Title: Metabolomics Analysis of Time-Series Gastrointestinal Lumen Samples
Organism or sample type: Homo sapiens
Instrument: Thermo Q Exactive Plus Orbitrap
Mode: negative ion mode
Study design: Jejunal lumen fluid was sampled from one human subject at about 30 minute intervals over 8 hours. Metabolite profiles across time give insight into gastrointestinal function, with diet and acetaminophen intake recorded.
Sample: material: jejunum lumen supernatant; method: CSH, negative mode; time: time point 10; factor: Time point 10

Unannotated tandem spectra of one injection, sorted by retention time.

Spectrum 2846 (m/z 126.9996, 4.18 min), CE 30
106.9835   88, 93.8646   74, 93.0532   100

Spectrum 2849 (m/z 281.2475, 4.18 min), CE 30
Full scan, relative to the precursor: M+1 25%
281.2474   100

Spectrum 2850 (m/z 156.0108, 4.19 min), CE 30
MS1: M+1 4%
156.0108   100, 92.0489   42, 79.9794   3, 78.9716   1

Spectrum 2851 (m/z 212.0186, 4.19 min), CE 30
156.0111   21, 148.1115   100, 146.0959   49, 140.9999   32, 136.0419   22, 92.0490   31

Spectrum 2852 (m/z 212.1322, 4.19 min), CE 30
212.1341   8, 156.0108   23, 148.1115   100, 146.0958   46, 140.9999   35, 136.0422   26, 134.0265   6, 92.0489   31

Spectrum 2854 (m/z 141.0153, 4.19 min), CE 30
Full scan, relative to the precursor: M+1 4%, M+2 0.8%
141.0188   100, 101.5893   72, 84.8839   82, 74.0948   75, 73.7911   71, 70.5579   95

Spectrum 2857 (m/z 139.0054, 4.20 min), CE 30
139.0055   26, 129.8097   3, 97.8698   3, 96.9584   100

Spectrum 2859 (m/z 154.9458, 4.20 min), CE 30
154.9458   100, 77.9702   1, 72.9914   3

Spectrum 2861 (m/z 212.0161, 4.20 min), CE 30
156.0112   22, 148.1115   100, 146.0959   47, 140.9998   33, 136.0421   22, 134.0266   7, 92.0489   31

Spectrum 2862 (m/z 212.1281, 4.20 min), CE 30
156.0108   24, 148.1115   100, 146.0958   57, 141.0000   35, 136.0421   24, 134.0268   6, 92.0488   33

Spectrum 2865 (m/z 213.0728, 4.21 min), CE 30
213.0768   100, 157.0142   1, 156.0110   1, 149.1150   10, 148.1116   1, 147.0993   5, 142.0031   2, 140.9997   1, 137.0459   1, 136.0419   2, 93.0522   2, 92.0489   2

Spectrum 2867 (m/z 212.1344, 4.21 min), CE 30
156.0107   22, 148.1116   100, 146.0958   49, 140.9998   35, 136.0421   25, 134.0267   6, 92.0489   35

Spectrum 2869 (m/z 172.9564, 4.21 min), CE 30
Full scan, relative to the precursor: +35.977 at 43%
172.9563   20, 154.9457   100

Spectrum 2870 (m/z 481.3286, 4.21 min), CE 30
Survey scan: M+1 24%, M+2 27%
453.0627   80, 391.2326   100, 306.8818   62, 210.8631   60, 201.2509   78

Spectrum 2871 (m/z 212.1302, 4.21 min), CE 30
156.0109   21, 148.1115   100, 146.0959   47, 140.9997   34, 136.0421   25, 134.0261   6, 92.0490   31

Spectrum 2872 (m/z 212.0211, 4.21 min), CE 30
156.0108   19, 148.1115   100, 146.0960   54, 140.9999   32, 136.0420   23, 92.0489   34

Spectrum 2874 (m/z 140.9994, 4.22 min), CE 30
104.9068   100, 99.1125   87, 98.9547   93, 87.0419   91

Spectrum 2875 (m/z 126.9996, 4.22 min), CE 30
110.1485   89, 85.1914   100, 78.1681   96, 73.4198   98, 70.6174   86

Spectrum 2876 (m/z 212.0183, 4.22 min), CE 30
156.0109   26, 148.1115   100, 146.0958   49, 140.9997   30, 136.0421   26, 134.0264   5, 92.0489   31

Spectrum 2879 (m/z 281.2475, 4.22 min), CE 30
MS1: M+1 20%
281.2474   100, 70.3101   1

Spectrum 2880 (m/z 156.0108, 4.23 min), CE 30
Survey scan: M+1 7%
156.0108   100, 92.0489   44, 79.9795   4, 78.9717   2

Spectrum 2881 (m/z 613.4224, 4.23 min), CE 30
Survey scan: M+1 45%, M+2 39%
481.2992   33, 399.5405   37, 333.7043   30, 304.2207   100, 130.4181   27, 125.8021   29, 121.6263   27, 90.2302   25, 90.2228   25, 89.3665   32

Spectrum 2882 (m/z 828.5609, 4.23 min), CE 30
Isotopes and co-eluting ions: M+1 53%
828.5593   100, 539.2613   10, 484.4440   5, 451.9908   5, 377.2078   17, 297.0327   5, 288.2908   69, 259.0186   6, 241.2160   69, 241.0104   40, 223.1473   6, 222.9998   7, 214.8624   4, 157.8405   4, 152.9937   20, 78.9572   9

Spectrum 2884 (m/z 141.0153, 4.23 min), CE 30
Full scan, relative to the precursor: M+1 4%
123.3839   74, 100.3142   94, 98.9544   100

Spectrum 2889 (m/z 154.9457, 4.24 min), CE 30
154.9457   100, 107.0808   1, 72.9917   3

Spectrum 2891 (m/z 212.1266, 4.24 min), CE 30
156.0108   22, 148.1116   100, 146.0959   51, 140.9998   34, 136.0422   25, 134.0266   6, 92.0489   29

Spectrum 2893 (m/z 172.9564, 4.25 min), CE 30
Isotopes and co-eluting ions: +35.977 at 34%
172.9564   20, 154.9458   100

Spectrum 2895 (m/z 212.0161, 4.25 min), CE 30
212.0124   8, 156.0110   25, 148.1116   100, 146.0959   44, 140.9998   31, 136.0421   23, 134.0266   6, 92.0489   28

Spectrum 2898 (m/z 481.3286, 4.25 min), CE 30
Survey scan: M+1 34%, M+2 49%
216.9057   74, 201.2538   100, 150.8664   72

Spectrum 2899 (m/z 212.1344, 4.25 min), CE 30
212.1355   8, 156.0111   22, 148.1115   100, 146.0959   52, 140.9998   37, 136.0421   25, 134.0268   6, 92.0489   32
